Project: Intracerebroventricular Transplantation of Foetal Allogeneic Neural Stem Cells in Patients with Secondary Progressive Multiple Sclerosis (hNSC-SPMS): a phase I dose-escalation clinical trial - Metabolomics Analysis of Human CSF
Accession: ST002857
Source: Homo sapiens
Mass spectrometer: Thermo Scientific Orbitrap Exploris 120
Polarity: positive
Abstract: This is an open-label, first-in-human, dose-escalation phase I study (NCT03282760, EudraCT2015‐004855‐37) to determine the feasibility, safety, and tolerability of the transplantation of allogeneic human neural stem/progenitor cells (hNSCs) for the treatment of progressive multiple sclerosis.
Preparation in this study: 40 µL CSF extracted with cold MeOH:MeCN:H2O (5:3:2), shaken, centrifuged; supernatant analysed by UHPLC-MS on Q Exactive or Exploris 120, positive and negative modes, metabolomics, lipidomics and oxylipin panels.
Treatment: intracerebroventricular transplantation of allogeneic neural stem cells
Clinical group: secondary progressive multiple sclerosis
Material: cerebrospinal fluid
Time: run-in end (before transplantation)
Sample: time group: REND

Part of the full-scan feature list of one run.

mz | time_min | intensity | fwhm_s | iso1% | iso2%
324.0747 | 2.59 | 9.1e4 | 2 | - | -
374.3030 | 2.60 | 2.6e5 | 2 | - | -
303.2531 | 2.60 | 8.5e5 | 1 | - | -
403.2327 | 2.60 | 7.0e5 | 15 | - | -
285.2424 | 2.60 | 6.2e5 | 1 | - | -
932.2053 | 2.60 | 3.7e5 | 6 | 70 | 39
632.1537 | 2.60 | 2.2e5 | 1 | - | -
437.1938 | 2.60 | 2.1e5 | 2 | 33 | -
425.3236 | 2.60 | 1.8e5 | 1 | - | -
685.4358 | 2.60 | 1.4e5 | 1 | - | -
67.0416 | 2.60 | 8.2e4 | 3 | - | -
852.2307 | 2.61 | 6.7e5 | 2 | 72 | 56
561.1109 | 2.61 | 5.2e5 | 3 | 48 | 26
283.2244 | 2.61 | 3.9e5 | 1 | - | -
931.2048 | 2.61 | 3.9e5 | 6 | - | -
693.4763 | 2.61 | 9.9e4 | 2 | 48 | -
688.5209 | 2.61 | 8.2e4 | 1 | - | -
880.2624 | 2.61 | 6.5e4 | 1 | - | -
346.2718 | 2.61 | 6.1e4 | 2 | - | -
523.1828 | 2.61 | 5.8e4 | 3 | - | -
270.2792 | 2.61 | 6.7e5 | 1 | - | -
412.0932 | 2.61 | 1.9e5 | 8 | - | -
556.1557 | 2.61 | 1.5e5 | 2 | - | -
705.2117 | 2.61 | 1.4e5 | 5 | 39 | -
879.1674 | 2.61 | 1.0e5 | 1 | - | -
875.1581 | 2.61 | 8.5e4 | 1 | - | -
431.0681 | 2.61 | 8.0e4 | 1 | - | -
874.1614 | 2.61 | 6.7e4 | 1 | - | -
110.5213 | 2.61 | 6.0e4 | 1 | - | -
109.0225 | 2.61 | 5.3e4 | 3 | - | -
145.9792 | 2.61 | 1.4e5 | 5 | - | -
79.0291 | 2.61 | 8.4e4 | 6 | - | -
727.1435 | 2.61 | 6.3e4 | 4 | 63 | -
880.8262 | 2.61 | 5.1e4 | 1 | - | -
645.4982 | 2.61 | 4.9e4 | 2 | - | -
545.0796 | 2.62 | 4.0e5 | 1 | 46 | 29
311.2194 | 2.62 | 2.2e5 | 1 | 16 | -
540.1241 | 2.62 | 1.3e5 | 1 | 35 | -
523.0974 | 2.62 | 7.1e4 | 2 | - | -
100.1123 | 2.62 | 7.1e4 | 12 | - | -
723.1433 | 2.62 | 6.8e4 | 2 | - | -
121.9663 | 2.62 | 7.0e5 | 5 | 3 | 61
679.4187 | 2.62 | 2.6e5 | 1 | 50 | -
649.4504 | 2.62 | 2.2e5 | 2 | 33 | -
629.0986 | 2.62 | 7.3e4 | 4 | 46 | -
147.9774 | 2.62 | 6.3e4 | 5 | - | -
645.0933 | 2.62 | 5.8e4 | 2 | - | -
124.0871 | 2.63 | 6.0e5 | 1 | - | -
355.0700 | 2.63 | 5.8e5 | 1 | 26 | -
83.0605 | 2.63 | 5.0e5 | 1 | - | -
711.1283 | 2.63 | 4.9e5 | 1 | 57 | 39
113.0711 | 2.63 | 4.8e5 | 1 | - | -
613.1478 | 2.63 | 4.6e5 | 1 | 60 | -
103.9555 | 2.63 | 3.8e5 | 5 | - | -
605.4241 | 2.63 | 3.6e5 | 2 | 37 | -
657.1120 | 2.63 | 2.7e5 | 1 | 40 | -
87.0918 | 2.63 | 2.2e5 | 1 | - | -
600.4685 | 2.63 | 2.1e5 | 2 | 39 | -
373.0807 | 2.63 | 1.9e5 | 1 | - | -
651.1039 | 2.63 | 1.7e5 | 2 | - | -
447.1003 | 2.63 | 1.6e5 | 1 | - | -
644.4946 | 2.63 | 1.4e5 | 2 | - | -
521.1183 | 2.63 | 1.4e5 | 1 | 32 | -
101.0711 | 2.63 | 1.3e5 | 1 | - | -
174.1277 | 2.63 | 1.3e5 | 12 | - | -
232.1696 | 2.63 | 1.1e5 | 1 | - | -
572.1509 | 2.63 | 1.0e5 | 1 | 45 | -
284.3312 | 2.63 | 9.0e4 | 5 | - | -
154.9902 | 2.63 | 8.6e4 | 12 | - | -
706.1730 | 2.63 | 7.7e4 | 2 | - | -
616.1456 | 2.63 | 6.9e4 | 1 | - | -
513.1076 | 2.63 | 5.3e4 | 4 | - | -
395.2768 | 2.63 | 5.2e4 | 2 | - | -
725.1418 | 2.63 | 5.1e4 | 4 | - | -
82.0526 | 2.63 | 4.8e4 | 2 | - | -
113.9639 | 2.63 | 4.8e4 | 5 | - | -
337.0751 | 2.63 | 4.5e4 | 9 | - | -
228.2322 | 2.63 | 8.0e5 | 1 | 16 | -
158.0964 | 2.63 | 9.9e4 | 12 | - | -
105.0425 | 2.63 | 9.6e4 | 17 | - | -
577.1058 | 2.63 | 6.9e4 | 2 | - | -
110.5218 | 2.63 | 5.1e4 | 2 | - | -
783.1672 | 2.64 | 3.4e5 | 2 | 55 | 47
562.4011 | 2.64 | 2.1e5 | 2 | - | -
423.3082 | 2.64 | 2.1e5 | 4 | 28 | -
413.0903 | 2.64 | 1.3e5 | 8 | - | -
555.1765 | 2.64 | 7.3e4 | 2 | - | -
928.2491 | 2.64 | 6.2e4 | 4 | - | -
927.2500 | 2.64 | 6.0e4 | 4 | - | -
713.1072 | 2.64 | 2.0e5 | 1 | 61 | -
682.3638 | 2.64 | 1.8e5 | 1 | 44 | -
638.1096 | 2.64 | 1.6e5 | 1 | - | -
632.1537 | 2.64 | 1.4e5 | 1 | - | -
538.1815 | 2.64 | 9.2e4 | 3 | 48 | 34
778.2118 | 2.64 | 7.7e4 | 1 | 63 | 41
599.0878 | 2.64 | 4.4e4 | 1 | - | -
654.3324 | 2.65 | 8.2e5 | 1 | 37 | 8
637.3058 | 2.65 | 6.7e5 | 1 | 35 | 10
727.2754 | 2.65 | 3.4e5 | 1 | 42 | 9
700.3145 | 2.65 | 3.1e5 | 1 | 40 | -
649.1245 | 2.65 | 1.4e5 | 2 | 45 | 32
795.2625 | 2.65 | 1.3e5 | 1 | - | -
656.2267 | 2.65 | 1.1e5 | 2 | 54 | 41
710.3949 | 2.65 | 8.9e4 | 1 | - | -
863.2500 | 2.65 | 8.9e4 | 1 | - | -
593.1581 | 2.65 | 8.0e4 | 2 | - | -
543.1366 | 2.65 | 7.0e4 | 3 | - | -
611.1687 | 2.65 | 6.5e4 | 2 | - | -
931.2360 | 2.65 | 5.9e4 | 1 | - | -
701.1379 | 2.65 | 4.7e4 | 2 | - | -
561.3976 | 2.65 | 6.4e5 | 2 | - | -
113.0711 | 2.65 | 5.7e5 | 1 | - | -
124.0870 | 2.65 | 4.2e5 | 1 | - | -
556.4421 | 2.65 | 3.6e5 | 2 | 32 | 7
83.0605 | 2.65 | 3.1e5 | 1 | - | -
372.2873 | 2.65 | 2.9e5 | 2 | 25 | -
350.3054 | 2.65 | 1.1e5 | 2 | 29 | -
563.4039 | 2.65 | 4.9e4 | 2 | - | -
512.4160 | 2.66 | 6.5e5 | 2 | 26 | 4
613.1479 | 2.66 | 5.7e5 | 1 | 50 | 33
658.2057 | 2.66 | 4.0e5 | 1 | 49 | 32
926.2492 | 2.66 | 8.7e4 | 4 | - | -
746.1555 | 2.66 | 7.6e4 | 4 | 66 | 31
326.3055 | 2.66 | 4.9e4 | 2 | - | -
490.8696 | 2.66 | 4.7e4 | 15 | - | -
468.3896 | 2.66 | 5.2e5 | 2 | 31 | -
657.1120 | 2.66 | 3.9e5 | 1 | 56 | 32
651.1040 | 2.66 | 3.7e5 | 1 | 61 | 47
340.3574 | 2.66 | 2.1e5 | 5 | 29 | -
762.1809 | 2.66 | 1.2e5 | 2 | 64 | 57
447.1002 | 2.66 | 9.2e4 | 2 | - | -
88.0758 | 2.66 | 8.8e4 | 4 | - | -
725.0989 | 2.66 | 7.8e4 | 1 | - | -
425.3667 | 2.66 | 7.4e4 | 2 | - | -
730.2454 | 2.66 | 5.9e4 | 4 | - | -
147.9837 | 2.67 | 3.6e5 | 5 | - | -
912.1977 | 2.67 | 2.7e5 | 3 | 74 | 62
254.2479 | 2.67 | 2.7e5 | 2 | 16 | -
435.2026 | 2.67 | 9.0e4 | 1 | - | -
380.3371 | 2.67 | 1.8e5 | 2 | 24 | -
767.1362 | 2.67 | 1.4e5 | 2 | 71 | 44
110.5218 | 2.67 | 5.1e4 | 2 | - | -
713.1073 | 2.68 | 5.5e5 | 1 | 51 | 40
548.3010 | 2.68 | 3.9e5 | 1 | 40 | -
531.2744 | 2.68 | 3.1e5 | 1 | 32 | -
576.3323 | 2.68 | 2.8e5 | 1 | 38 | -
424.3634 | 2.68 | 2.8e5 | 2 | - | -
919.1518 | 2.68 | 2.6e5 | 5 | 53 | -
111.0204 | 2.68 | 1.7e5 | 8 | - | -
708.1515 | 2.68 | 1.5e5 | 1 | - | -
569.2305 | 2.68 | 1.1e5 | 1 | - | -
745.1545 | 2.68 | 9.4e4 | 5 | - | -
348.2874 | 2.68 | 9.3e4 | 3 | - | -
877.1600 | 2.68 | 4.8e4 | 4 | - | -
391.1763 | 2.68 | 4.7e4 | 1 | - | -
545.0797 | 2.68 | 5.4e5 | 1 | 39 | 27
427.3031 | 2.68 | 4.2e5 | 1 | 25 | -
118.0864 | 2.68 | 2.0e5 | 14 | - | -
690.1412 | 2.68 | 1.4e5 | 1 | 60 | 42
655.1042 | 2.68 | 1.1e5 | 2 | - | -
656.1042 | 2.68 | 8.3e4 | 1 | - | -
540.1242 | 2.68 | 7.3e4 | 2 | - | -
763.0841 | 2.69 | 7.0e5 | 1 | 56 | 42
83.0604 | 2.69 | 4.0e5 | 1 | - | -
366.3731 | 2.69 | 3.4e5 | 4 | 28 | -
785.0663 | 2.69 | 1.3e5 | 1 | 57 | -
717.0787 | 2.69 | 9.5e4 | 1 | 48 | -
691.3142 | 2.69 | 6.9e4 | 1 | - | -
789.1179 | 2.69 | 5.3e4 | 3 | 52 | -
857.1056 | 2.69 | 4.7e4 | 2 | 49 | 55
242.2115 | 2.69 | 4.5e4 | 2 | - | -
427.2456 | 2.69 | 4.3e5 | 1 | 18 | -
917.1530 | 2.69 | 3.9e5 | 5 | 86 | -
835.1239 | 2.69 | 2.7e5 | 3 | 67 | 45
773.0740 | 2.69 | 2.6e5 | 1 | 46 | 50
561.1110 | 2.69 | 2.4e5 | 1 | 35 | 31
171.9430 | 2.69 | 1.4e5 | 1 | - | -
335.0958 | 2.69 | 7.1e4 | 2 | - | -
173.9412 | 2.69 | 6.0e4 | 1 | - | -
935.1639 | 2.69 | 5.3e4 | 2 | 83 | 70
228.2321 | 2.69 | 5.3e4 | 1 | - | -
697.0755 | 2.69 | 4.9e4 | 1 | - | -
768.1175 | 2.69 | 4.6e4 | 1 | - | -
367.3321 | 2.69 | 4.5e4 | 1 | - | -
281.0511 | 2.70 | 6.8e5 | 1 | - | -
322.0777 | 2.70 | 6.8e5 | 1 | - | -
316.0919 | 2.70 | 4.3e5 | 1 | - | -
392.3137 | 2.70 | 3.4e5 | 2 | 23 | -
300.0609 | 2.70 | 3.0e5 | 1 | - | -
317.0900 | 2.70 | 3.0e5 | 1 | - | -
337.1289 | 2.70 | 2.3e5 | 1 | - | -
314.1127 | 2.70 | 2.1e5 | 1 | - | -
338.1266 | 2.70 | 2.1e5 | 1 | - | -
264.0902 | 2.70 | 1.7e5 | 1 | - | -
397.2925 | 2.70 | 1.6e5 | 1 | - | -
323.0768 | 2.70 | 1.3e5 | 1 | - | -
338.1091 | 2.70 | 1.1e5 | 1 | - | -
179.0927 | 2.70 | 1.1e5 | 3 | - | -
282.0507 | 2.70 | 1.1e5 | 1 | - | -
228.1958 | 2.70 | 9.2e4 | 2 | - | -
329.1596 | 2.70 | 8.7e4 | 8 | - | -
324.0745 | 2.70 | 8.1e4 | 1 | - | -
283.0479 | 2.70 | 7.0e4 | 1 | - | -
161.0821 | 2.70 | 6.1e4 | 3 | - | -
115.0731 | 2.70 | 5.5e4 | 2 | - | -
176.1056 | 2.70 | 5.4e4 | 3 | - | -
271.2268 | 2.70 | 4.3e4 | 9 | - | -
355.0700 | 2.70 | 3.2e5 | 2 | - | -
499.1284 | 2.70 | 1.4e5 | 1 | - | -
342.2696 | 2.70 | 1.2e5 | 3 | - | -
703.8677 | 2.70 | 5.1e4 | 15 | - | -
760.8226 | 2.70 | 4.9e4 | 9 | - | -
540.8897 | 2.70 | 3.3e5 | 22 | - | -
521.1183 | 2.70 | 2.0e5 | 1 | 35 | -
635.1485 | 2.70 | 1.4e5 | 7 | - | -
744.8523 | 2.70 | 1.0e5 | 9 | - | -
399.3081 | 2.70 | 9.2e4 | 5 | - | -
723.1434 | 2.70 | 8.2e4 | 1 | 58 | -
523.0977 | 2.70 | 5.7e4 | 1 | - | -
113.0711 | 2.71 | 6.6e5 | 2 | - | -
99.0555 | 2.71 | 6.4e5 | 2 | - | -
124.0870 | 2.71 | 6.3e5 | 2 | - | -
570.1711 | 2.71 | 5.2e5 | 1 | 41 | 27
128.1184 | 2.71 | 4.0e5 | 2 | - | -
87.0918 | 2.71 | 3.5e5 | 2 | - | -
126.1027 | 2.71 | 2.8e5 | 2 | - | -
111.0919 | 2.71 | 2.4e5 | 2 | - | -
110.0715 | 2.71 | 1.8e5 | 2 | - | -
101.0712 | 2.71 | 1.8e5 | 2 | - | -
505.0872 | 2.71 | 1.7e5 | 3 | 39 | 22
163.0978 | 2.71 | 1.6e5 | 3 | - | -
97.0762 | 2.71 | 1.6e5 | 2 | - | -
122.0714 | 2.71 | 1.3e5 | 2 | - | -
112.0871 | 2.71 | 1.2e5 | 2 | - | -
153.1134 | 2.71 | 1.1e5 | 2 | - | -
468.3896 | 2.71 | 1.0e5 | 1 | - | -
136.0870 | 2.71 | 9.2e4 | 2 | - | -
155.1292 | 2.71 | 7.1e4 | 2 | - | -
598.2026 | 2.71 | 7.0e4 | 1 | - | -
95.0606 | 2.71 | 6.6e4 | 3 | - | -
165.1135 | 2.71 | 6.5e4 | 4 | - | -
151.0976 | 2.71 | 6.3e4 | 2 | - | -
98.0714 | 2.71 | 5.9e4 | 2 | - | -
149.0822 | 2.71 | 5.4e4 | 2 | - | -
869.2226 | 2.71 | 4.9e4 | 5 | 76 | 66
336.3262 | 2.72 | 6.4e5 | 1 | 24 | -
403.1276 | 2.72 | 2.2e5 | 1 | - | -
420.1541 | 2.72 | 1.1e5 | 1 | - | -
311.2557 | 2.72 | 7.5e4 | 3 | - | -
141.1023 | 2.72 | 6.5e4 | 11 | - | -
138.1027 | 2.72 | 4.4e4 | 2 | - | -
763.0841 | 2.72 | 7.0e5 | 1 | 59 | 42
655.1041 | 2.72 | 2.2e5 | 1 | 43 | 31
372.2873 | 2.72 | 1.5e5 | 1 | 26 | -
355.2820 | 2.72 | 1.5e5 | 4 | - | -
695.0966 | 2.72 | 1.3e5 | 3 | 59 | 42
587.4650 | 2.72 | 9.2e4 | 5 | 50 | -
785.0661 | 2.72 | 9.0e4 | 1 | - | -
717.0786 | 2.72 | 6.8e4 | 1 | - | -
350.3054 | 2.72 | 5.7e4 | 1 | - | -
125.0711 | 2.72 | 5.7e4 | 10 | - | -
692.1390 | 2.72 | 5.2e4 | 2 | - | -
80.0495 | 2.73 | 6.5e5 | 12 | - | -
380.3371 | 2.73 | 1.6e5 | 1 | - | -
690.1414 | 2.73 | 1.2e5 | 2 | - | -
597.2017 | 2.73 | 7.5e4 | 2 | - | -
363.3105 | 2.73 | 5.7e4 | 1 | - | -
263.2370 | 2.73 | 3.3e5 | 1 | 26 | -
105.9537 | 2.73 | 1.7e5 | 6 | - | -
245.2264 | 2.73 | 8.4e4 | 2 | - | -
171.1492 | 2.73 | 7.7e4 | 12 | - | -
333.2765 | 2.73 | 5.1e4 | 1 | - | -
845.1133 | 2.74 | 2.7e5 | 4 | 69 | -
397.2925 | 2.74 | 1.2e5 | 1 | 23 | -
842.1562 | 2.74 | 5.9e4 | 5 | 48 | -
621.0775 | 2.74 | 2.2e5 | 3 | 53 | 38
495.2907 | 2.74 | 1.2e5 | 1 | - | -
676.8646 | 2.74 | 9.4e4 | 12 | - | -
319.2844 | 2.74 | 9.3e4 | 1 | - | -
848.1113 | 2.74 | 8.1e4 | 3 | 52 | -
387.3106 | 2.74 | 7.8e4 | 2 | - | -
304.3000 | 2.75 | 6.1e4 | 9 | - | -
616.1225 | 2.75 | 4.9e4 | 2 | 50 | -
422.3478 | 2.75 | 4.8e4 | 1 | - | -
472.9021 | 2.75 | 2.2e5 | 22 | - | -
707.4921 | 2.75 | 4.4e4 | 2 | - | -
348.2874 | 2.75 | 3.4e5 | 2 | 24 | -
847.1117 | 2.75 | 1.5e5 | 3 | - | -
507.0946 | 2.75 | 9.6e4 | 1 | 33 | -
840.1577 | 2.75 | 9.5e4 | 3 | 71 | -
326.3055 | 2.75 | 7.6e4 | 2 | - | -
444.3063 | 2.75 | 5.5e4 | 2 | - | -
308.2948 | 2.75 | 4.9e4 | 2 | - | -
785.1467 | 2.76 | 2.3e5 | 3 | 66 | 53
399.3945 | 2.76 | 6.3e4 | 2 | - | -
780.1915 | 2.76 | 6.0e4 | 2 | - | -
297.2400 | 2.76 | 7.1e5 | 2 | 16 | -
247.1666 | 2.76 | 3.4e5 | 12 | - | -
663.4660 | 2.76 | 1.2e5 | 3 | 41 | -
649.1456 | 2.76 | 7.5e4 | 1 | - | -
83.0605 | 2.77 | 2.4e5 | 1 | - | -
880.2607 | 2.77 | 1.1e5 | 3 | 83 | 62
380.2773 | 2.77 | 4.4e4 | 2 | - | -
103.9555 | 2.77 | 3.1e5 | 2 | - | -
658.5108 | 2.77 | 6.9e4 | 2 | - | -
515.3559 | 2.77 | 5.1e4 | 1 | - | -
689.0653 | 2.77 | 4.4e4 | 2 | - | -
871.1809 | 2.78 | 2.2e5 | 3 | 74 | 59
427.2457 | 2.78 | 1.9e5 | 1 | 23 | -
614.4841 | 2.78 | 1.6e5 | 2 | 27 | -
878.2840 | 2.78 | 1.2e5 | 2 | 86 | 45
799.1625 | 2.78 | 8.4e4 | 2 | 60 | 54
702.2140 | 2.78 | 5.2e5 | 6 | 60 | 41
721.1852 | 2.78 | 2.5e5 | 2 | 57 | 37
817.1934 | 2.78 | 1.9e5 | 4 | 79 | 50
716.2298 | 2.78 | 1.7e5 | 2 | 70 | 40
447.1847 | 2.78 | 1.5e5 | 1 | - | -
471.3294 | 2.78 | 1.3e5 | 1 | - | -
170.0964 | 2.78 | 9.0e4 | 12 | - | -
636.1488 | 2.78 | 7.2e4 | 7 | - | -
629.0984 | 2.79 | 3.0e5 | 1 | 46 | 29
565.0822 | 2.79 | 2.4e5 | 1 | 42 | 25
570.4581 | 2.79 | 2.0e5 | 1 | 30 | -
583.0931 | 2.79 | 1.8e5 | 1 | 31 | 26
561.1114 | 2.79 | 9.2e4 | 2 | 54 | -
228.2322 | 2.79 | 5.2e4 | 1 | - | -
540.1243 | 2.79 | 4.2e5 | 1 | 38 | 30
523.0975 | 2.79 | 3.1e5 | 1 | 37 | 23
469.3137 | 2.79 | 2.9e5 | 1 | 27 | -
613.0672 | 2.79 | 1.6e5 | 1 | 44 | 26
554.1007 | 2.79 | 7.6e4 | 4 | - | -
651.0801 | 2.79 | 7.2e4 | 1 | - | -
555.0971 | 2.79 | 5.2e4 | 3 | - | -
619.4396 | 2.79 | 2.9e5 | 3 | 36 | -
697.0759 | 2.79 | 8.8e4 | 2 | 64 | 50
383.2771 | 2.79 | 6.8e4 | 1 | - | -
73.0465 | 2.80 | 2.1e5 | 1 | - | -
80.9479 | 2.80 | 1.8e5 | 1 | - | -
442.2903 | 2.80 | 6.9e4 | 2 | - | -
578.2656 | 2.80 | 6.6e4 | 2 | - | -
284.9101 | 2.80 | 6.5e4 | 4 | - | -
422.8821 | 2.80 | 5.8e4 | 12 | - | -
725.6172 | 2.80 | 4.8e4 | 2 | 56 | -
136.0482 | 2.80 | 4.5e4 | 5 | - | -
504.1574 | 2.80 | 4.3e4 | 1 | - | -
114.0735 | 2.80 | 8.2e5 | 2 | 3 | -
216.9227 | 2.80 | 6.4e5 | 2 | - | -
401.0755 | 2.80 | 6.0e5 | 2 | 24 | 16
429.0888 | 2.80 | 5.4e5 | 2 | 33 | 22
135.0029 | 2.80 | 5.4e5 | 2 | - | -
391.0912 | 2.80 | 5.2e5 | 1 | 22 | 12
415.0368 | 2.80 | 4.8e5 | 2 | 29 | 21
270.9777 | 2.80 | 4.4e5 | 1 | - | -
473.1151 | 2.80 | 4.1e5 | 2 | 28 | 21
467.1240 | 2.80 | 3.2e5 | 2 | - | -
553.1004 | 2.80 | 2.4e5 | 5 | - | -
447.0999 | 2.80 | 2.3e5 | 2 | 31 | 20
352.8976 | 2.80 | 2.2e5 | 2 | - | -
420.8851 | 2.80 | 2.0e5 | 9 | - | -
218.9197 | 2.80 | 2.0e5 | 2 | - | -
488.8726 | 2.80 | 1.6e5 | 10 | - | -
171.9430 | 2.80 | 1.4e5 | 1 | - | -
359.0286 | 2.80 | 1.0e5 | 2 | 37 | -
474.9400 | 2.80 | 1.0e5 | 1 | - | -
382.0446 | 2.80 | 9.8e4 | 2 | - | -
242.9255 | 2.80 | 9.4e4 | 2 | - | -
535.1707 | 2.80 | 9.3e4 | 1 | 40 | -
406.9525 | 2.80 | 8.9e4 | 2 | - | -
414.1070 | 2.80 | 8.1e4 | 2 | - | -
173.9412 | 2.80 | 6.6e4 | 1 | - | -
503.1621 | 2.80 | 6.4e4 | 1 | - | -
354.8947 | 2.80 | 6.4e4 | 8 | - | -
567.8921 | 2.80 | 6.3e4 | 6 | - | -
925.1711 | 2.80 | 6.2e4 | 3 | 81 | -
147.0642 | 2.80 | 6.2e4 | 1 | - | -
120.9874 | 2.80 | 5.8e4 | 2 | - | -
82.9450 | 2.80 | 5.6e4 | 2 | - | -
132.9873 | 2.80 | 5.5e4 | 2 | - | -
326.9670 | 2.80 | 5.3e4 | 1 | - | -
542.9281 | 2.80 | 5.2e4 | 2 | - | -
338.9651 | 2.80 | 5.2e4 | 2 | - | -
162.9070 | 2.80 | 4.9e4 | 4 | - | -
373.0806 | 2.80 | 4.8e4 | 5 | - | -
132.0033 | 2.80 | 4.7e4 | 2 | - | -
256.9621 | 2.80 | 4.7e4 | 2 | - | -
810.5993 | 2.81 | 5.7e4 | 6 | - | -
575.4133 | 2.81 | 5.8e5 | 3 | 33 | 9
763.0841 | 2.81 | 2.4e5 | 1 | 53 | 43
717.0789 | 2.81 | 8.2e4 | 1 | - | -
300.0551 | 2.81 | 6.6e4 | 2 | - | -
427.2205 | 2.81 | 5.3e4 | 14 | - | -
113.0711 | 2.82 | 4.8e5 | 1 | - | -
83.0605 | 2.82 | 4.1e5 | 1 | - | -
124.0870 | 2.82 | 3.4e5 | 1 | - | -
87.0918 | 2.82 | 2.4e5 | 1 | - | -
711.1283 | 2.82 | 1.2e5 | 2 | 64 | 37
101.0712 | 2.82 | 9.9e4 | 1 | - | -
924.1954 | 2.82 | 7.8e4 | 2 | - | -
725.1441 | 2.82 | 6.1e4 | 2 | - | -
95.0605 | 2.82 | 5.3e4 | 2 | - | -
